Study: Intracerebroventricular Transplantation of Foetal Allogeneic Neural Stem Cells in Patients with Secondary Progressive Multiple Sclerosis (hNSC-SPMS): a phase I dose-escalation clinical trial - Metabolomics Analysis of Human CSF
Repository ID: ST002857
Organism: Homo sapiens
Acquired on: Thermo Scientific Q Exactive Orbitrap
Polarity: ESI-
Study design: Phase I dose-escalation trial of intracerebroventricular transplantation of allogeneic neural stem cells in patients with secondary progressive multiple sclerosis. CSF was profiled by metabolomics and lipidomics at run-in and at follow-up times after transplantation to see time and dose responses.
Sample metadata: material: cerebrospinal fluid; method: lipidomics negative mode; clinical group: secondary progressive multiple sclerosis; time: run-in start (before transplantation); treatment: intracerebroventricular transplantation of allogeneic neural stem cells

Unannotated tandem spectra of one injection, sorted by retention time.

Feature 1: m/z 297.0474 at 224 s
[297.048,100]
[281.017,35]
[264.985,57]
[223.899,15]
[217.097,14]
[149.009,50]
[70.978,15]
[69.940,13]
[51.977,13]

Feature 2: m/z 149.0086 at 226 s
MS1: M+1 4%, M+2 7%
[149.009,100]
[120.136,3]
[93.000,8]
[74.989,4]
[65.013,3]

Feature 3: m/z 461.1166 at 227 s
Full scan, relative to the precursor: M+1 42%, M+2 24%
[461.114,3]
[445.085,10]
[371.066,100]
[357.012,2]
[355.036,4]
[339.003,19]
[327.977,2]
[282.996,7]
[281.016,30]
[264.982,2]
[223.029,3]
[89.041,85]

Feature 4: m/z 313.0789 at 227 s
[297.049,4]
[223.028,4]
[215.755,4]
[93.000,14]
[91.021,100]
[74.989,13]

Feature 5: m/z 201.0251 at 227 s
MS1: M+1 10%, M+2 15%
[201.025,13]
[159.014,6]
[157.035,5]
[59.012,100]

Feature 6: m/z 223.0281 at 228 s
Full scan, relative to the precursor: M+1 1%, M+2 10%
[223.028,100]
[206.996,2]
[149.008,4]
[93.000,4]
[74.989,4]
[61.987,1]
[59.966,1]
[59.012,1]

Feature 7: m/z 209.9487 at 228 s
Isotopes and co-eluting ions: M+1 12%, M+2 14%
[209.948,29]
[61.987,100]

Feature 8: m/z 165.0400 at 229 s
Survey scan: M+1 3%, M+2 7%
[165.040,16]
[149.008,100]
[93.000,7]
[91.021,5]
[74.989,5]

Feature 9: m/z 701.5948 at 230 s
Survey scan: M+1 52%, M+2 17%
[641.575,77]
[438.808,24]
[387.277,21]
[60.029,17]
[59.012,100]
[55.976,17]

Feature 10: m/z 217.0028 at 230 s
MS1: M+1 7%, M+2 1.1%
[217.003,11]
[174.992,35]
[132.980,3]
[59.012,100]

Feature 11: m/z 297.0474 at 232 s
[297.047,100]
[264.984,47]
[191.953,32]
[184.154,21]
[149.009,89]
[105.991,28]
[93.940,23]
[58.043,22]
[55.933,19]

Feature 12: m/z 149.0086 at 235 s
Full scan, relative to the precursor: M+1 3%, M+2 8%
[149.008,100]
[139.958,3]
[93.000,7]
[87.031,3]
[74.989,7]
[65.997,3]
[65.013,6]
[55.965,3]

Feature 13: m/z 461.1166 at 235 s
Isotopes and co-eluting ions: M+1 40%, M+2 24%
[445.085,9]
[371.066,100]
[355.035,6]
[339.002,14]
[282.996,11]
[281.016,30]
[264.984,4]
[223.029,3]
[192.070,2]
[89.041,90]

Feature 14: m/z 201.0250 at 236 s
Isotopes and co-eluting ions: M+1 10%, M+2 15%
[201.025,13]
[159.014,7]
[157.035,6]
[59.012,100]

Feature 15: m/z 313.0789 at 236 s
[297.048,5]
[242.898,3]
[223.028,5]
[128.926,3]
[93.005,2]
[93.000,17]
[91.021,100]
[74.989,11]
[63.026,2]
[59.966,3]
[53.069,2]
[50.964,2]

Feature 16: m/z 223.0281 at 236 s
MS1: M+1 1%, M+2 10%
[223.028,100]
[206.996,2]
[149.008,3]
[93.000,4]
[74.989,4]
[61.987,1]
[59.012,1]

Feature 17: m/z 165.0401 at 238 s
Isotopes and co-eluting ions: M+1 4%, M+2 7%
[165.040,16]
[149.008,100]
[93.000,7]
[91.021,3]
[74.989,5]

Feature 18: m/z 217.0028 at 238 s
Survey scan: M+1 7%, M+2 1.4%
[217.002,15]
[174.992,43]
[132.981,4]
[59.012,100]

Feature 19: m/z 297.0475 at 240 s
[297.046,100]
[281.017,22]
[264.985,29]
[149.008,81]
[90.961,21]

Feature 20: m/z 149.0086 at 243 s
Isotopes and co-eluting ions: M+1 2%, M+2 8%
[149.009,100]
[108.965,3]
[93.905,3]
[93.000,6]
[91.029,4]
[74.989,7]
[65.013,7]

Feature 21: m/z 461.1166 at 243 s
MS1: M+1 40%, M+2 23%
[461.118,4]
[445.085,8]
[371.066,100]
[357.017,4]
[355.034,6]
[339.003,16]
[282.995,6]
[281.016,30]
[264.988,3]
[259.831,2]
[122.163,2]
[89.041,88]

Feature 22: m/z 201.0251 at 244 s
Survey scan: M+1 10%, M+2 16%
[201.025,12]
[159.014,6]
[157.035,5]
[59.012,100]

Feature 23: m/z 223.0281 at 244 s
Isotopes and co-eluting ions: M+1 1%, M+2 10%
[223.028,100]
[206.997,2]
[149.008,3]
[93.000,4]
[74.989,4]
[61.987,1]
[59.012,1]

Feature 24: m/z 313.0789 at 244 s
[297.048,5]
[93.000,15]
[91.021,100]
[74.989,12]

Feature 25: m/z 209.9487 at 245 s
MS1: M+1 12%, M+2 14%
[209.948,35]
[61.987,100]

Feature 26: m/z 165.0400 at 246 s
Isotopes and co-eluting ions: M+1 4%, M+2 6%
[165.040,15]
[149.008,100]
[93.000,7]
[91.021,4]
[74.989,5]

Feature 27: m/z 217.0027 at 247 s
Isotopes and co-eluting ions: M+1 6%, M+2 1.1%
[217.003,16]
[174.992,40]
[132.981,4]
[59.012,100]

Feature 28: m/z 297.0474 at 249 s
[297.048,100]
[281.015,23]
[264.984,53]
[211.762,18]
[186.171,19]
[149.009,80]
[73.886,18]

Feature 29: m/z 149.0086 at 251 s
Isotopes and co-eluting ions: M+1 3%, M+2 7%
[149.008,100]
[93.000,6]
[80.084,3]
[79.885,3]
[74.989,5]
[65.997,8]
[65.013,7]
[63.023,3]
[51.978,3]

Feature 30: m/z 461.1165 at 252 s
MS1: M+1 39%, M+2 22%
[461.114,3]
[445.085,9]
[431.353,2]
[375.025,3]
[374.318,2]
[371.066,100]
[355.035,4]
[339.002,21]
[299.030,2]
[290.226,2]
[282.995,9]
[281.016,27]
[264.984,4]
[197.911,2]
[89.041,86]

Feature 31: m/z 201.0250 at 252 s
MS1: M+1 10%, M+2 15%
[201.025,12]
[159.014,6]
[157.035,5]
[59.012,100]

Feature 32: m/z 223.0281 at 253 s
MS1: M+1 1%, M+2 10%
[223.028,100]
[206.996,3]
[194.981,1]
[149.009,3]
[93.000,4]
[74.989,4]
[61.987,1]

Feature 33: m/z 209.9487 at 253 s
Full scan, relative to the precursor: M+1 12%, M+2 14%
[209.949,39]
[61.987,100]

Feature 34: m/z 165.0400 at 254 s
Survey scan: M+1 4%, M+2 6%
[165.040,18]
[150.008,2]
[149.008,100]
[93.000,7]
[91.021,4]
[74.989,6]

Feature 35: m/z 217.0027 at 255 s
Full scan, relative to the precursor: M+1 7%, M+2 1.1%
[217.002,20]
[174.992,45]
[132.981,3]
[59.012,100]

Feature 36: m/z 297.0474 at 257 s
[297.048,100]
[282.761,20]
[281.017,24]
[264.984,46]
[166.198,22]
[149.009,48]
[145.018,20]

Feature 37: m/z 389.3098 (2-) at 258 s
[395.679,8]
[299.026,21]
[191.964,8]
[160.451,8]
[112.098,10]
[93.821,8]
[92.304,8]
[90.594,7]
[88.225,7]
[80.508,8]
[62.598,7]
[59.012,100]
[55.953,7]
[52.657,6]

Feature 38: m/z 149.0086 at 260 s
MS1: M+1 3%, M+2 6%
[149.008,100]
[93.000,6]
[74.989,7]
[65.013,5]

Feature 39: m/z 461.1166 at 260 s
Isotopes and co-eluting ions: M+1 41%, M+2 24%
[445.085,11]
[395.484,2]
[372.068,2]
[371.066,100]
[355.034,6]
[343.152,2]
[339.003,16]
[282.996,9]
[281.015,27]
[264.984,3]
[96.027,2]
[89.041,83]

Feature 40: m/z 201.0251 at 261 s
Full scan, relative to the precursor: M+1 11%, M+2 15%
[201.025,13]
[159.014,7]
[157.034,5]
[59.012,100]

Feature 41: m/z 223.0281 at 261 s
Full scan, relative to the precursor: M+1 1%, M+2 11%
[223.028,100]
[208.050,1]
[206.996,2]
[149.009,4]
[93.000,5]
[74.989,3]
[61.987,1]
[59.012,1]

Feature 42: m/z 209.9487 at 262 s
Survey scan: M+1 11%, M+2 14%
[209.948,33]
[61.987,100]

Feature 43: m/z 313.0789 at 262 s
[308.962,2]
[278.911,3]
[223.028,5]
[93.000,16]
[91.021,100]
[86.900,2]
[74.989,10]
[71.072,2]

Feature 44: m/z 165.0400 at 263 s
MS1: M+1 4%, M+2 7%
[165.040,15]
[149.008,100]
[93.000,7]
[91.021,4]
[74.989,5]

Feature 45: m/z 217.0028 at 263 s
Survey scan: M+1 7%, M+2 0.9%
[217.003,15]
[174.992,38]
[132.981,3]
[59.012,100]

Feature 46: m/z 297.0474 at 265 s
[297.047,100]
[281.017,21]
[264.985,36]
[196.935,17]
[149.936,15]
[149.009,66]
[144.867,15]
[99.941,15]

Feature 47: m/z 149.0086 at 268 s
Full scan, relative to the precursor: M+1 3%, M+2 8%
[149.009,100]
[123.999,4]
[93.000,11]
[74.989,10]
[65.997,8]

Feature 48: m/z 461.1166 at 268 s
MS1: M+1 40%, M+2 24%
[445.084,9]
[412.484,2]
[373.047,3]
[371.066,100]
[355.036,8]
[339.004,15]
[299.108,2]
[299.026,2]
[282.994,9]
[281.016,29]
[264.985,3]
[223.027,2]
[215.087,2]
[149.009,2]
[89.041,89]

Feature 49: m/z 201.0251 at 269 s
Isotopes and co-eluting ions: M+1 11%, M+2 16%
[201.025,13]
[159.014,7]
[157.035,4]
[59.012,100]

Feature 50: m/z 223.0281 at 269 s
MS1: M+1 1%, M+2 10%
[223.028,100]
[206.996,2]
[194.981,1]
[149.008,3]
[141.015,1]
[93.000,4]
[74.989,4]
[61.987,1]
[59.012,1]

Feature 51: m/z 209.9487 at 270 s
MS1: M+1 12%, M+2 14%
[209.948,32]
[61.987,100]

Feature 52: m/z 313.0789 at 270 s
[223.030,5]
[149.964,3]
[93.000,15]
[91.021,100]
[74.989,11]
[56.998,2]

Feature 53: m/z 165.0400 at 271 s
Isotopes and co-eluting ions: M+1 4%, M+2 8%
[165.040,17]
[149.008,100]
[93.000,7]
[91.021,5]
[74.989,4]

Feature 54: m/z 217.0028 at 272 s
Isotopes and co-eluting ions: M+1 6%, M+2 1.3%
[217.003,17]
[174.992,46]
[132.981,3]
[59.012,100]

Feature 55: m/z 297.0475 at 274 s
[297.047,100]
[264.985,37]
[149.008,62]

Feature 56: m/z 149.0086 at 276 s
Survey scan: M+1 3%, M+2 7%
[149.008,100]
[93.000,5]
[65.997,4]
[65.013,5]

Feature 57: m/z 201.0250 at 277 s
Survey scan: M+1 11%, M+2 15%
[201.025,12]
[159.014,6]
[157.035,4]
[59.012,100]

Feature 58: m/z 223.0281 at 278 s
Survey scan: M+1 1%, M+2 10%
[223.028,100]
[206.997,2]
[194.982,1]
[149.009,4]
[93.000,4]
[74.989,4]
[61.987,1]
[59.012,2]

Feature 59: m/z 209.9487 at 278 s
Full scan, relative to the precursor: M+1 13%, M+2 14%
[209.948,36]
[61.987,100]

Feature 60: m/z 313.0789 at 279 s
[223.029,7]
[121.900,4]
[93.000,18]
[91.021,100]
[74.989,13]

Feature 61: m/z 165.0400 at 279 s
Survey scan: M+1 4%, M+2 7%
[165.040,13]
[149.008,100]
[93.000,7]
[91.021,4]
[74.989,5]

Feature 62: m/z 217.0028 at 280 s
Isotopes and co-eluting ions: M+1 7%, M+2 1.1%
[217.003,17]
[174.992,39]
[132.981,4]
[61.987,2]
[59.012,100]

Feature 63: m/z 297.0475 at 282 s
[297.047,100]
[264.983,27]
[209.133,22]
[149.008,81]
[70.967,18]

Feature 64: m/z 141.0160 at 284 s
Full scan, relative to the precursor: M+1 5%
[59.012,100]

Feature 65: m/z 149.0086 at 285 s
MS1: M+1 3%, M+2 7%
[149.008,100]
[125.984,4]
[93.000,9]
[74.989,3]
[72.001,3]
[70.948,3]

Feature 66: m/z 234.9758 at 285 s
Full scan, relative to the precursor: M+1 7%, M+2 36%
[207.952,4]
[201.850,3]
[155.080,4]
[126.983,4]
[77.009,3]
[69.993,3]
[59.012,100]

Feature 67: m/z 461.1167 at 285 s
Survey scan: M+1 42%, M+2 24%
[461.114,2]
[445.084,7]
[373.046,3]
[371.066,100]
[355.035,5]
[339.003,17]
[282.996,7]
[281.016,29]
[264.984,3]
[89.041,86]

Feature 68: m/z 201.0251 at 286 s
[201.025,14]
[190.035,2]
[159.014,6]
[157.034,6]
[59.012,100]

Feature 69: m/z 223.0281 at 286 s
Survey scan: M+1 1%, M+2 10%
[223.028,100]
[206.997,2]
[149.008,3]
[141.016,1]
[93.000,4]
[74.989,4]
[59.012,1]

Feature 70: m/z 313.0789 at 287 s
[223.028,3]
[93.000,13]
[91.021,100]
[74.989,10]

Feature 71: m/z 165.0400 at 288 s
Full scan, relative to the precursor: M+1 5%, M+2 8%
[165.040,16]
[149.008,100]
[93.000,6]
[91.021,4]
[74.989,5]

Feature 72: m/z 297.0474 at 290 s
[297.047,100]
[264.985,46]
[171.153,13]
[149.008,77]

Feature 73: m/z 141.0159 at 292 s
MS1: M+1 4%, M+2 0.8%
[99.005,2]
[59.012,100]

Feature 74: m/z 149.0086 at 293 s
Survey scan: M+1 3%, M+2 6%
[149.008,100]
[105.070,4]
[93.000,6]
[74.989,6]
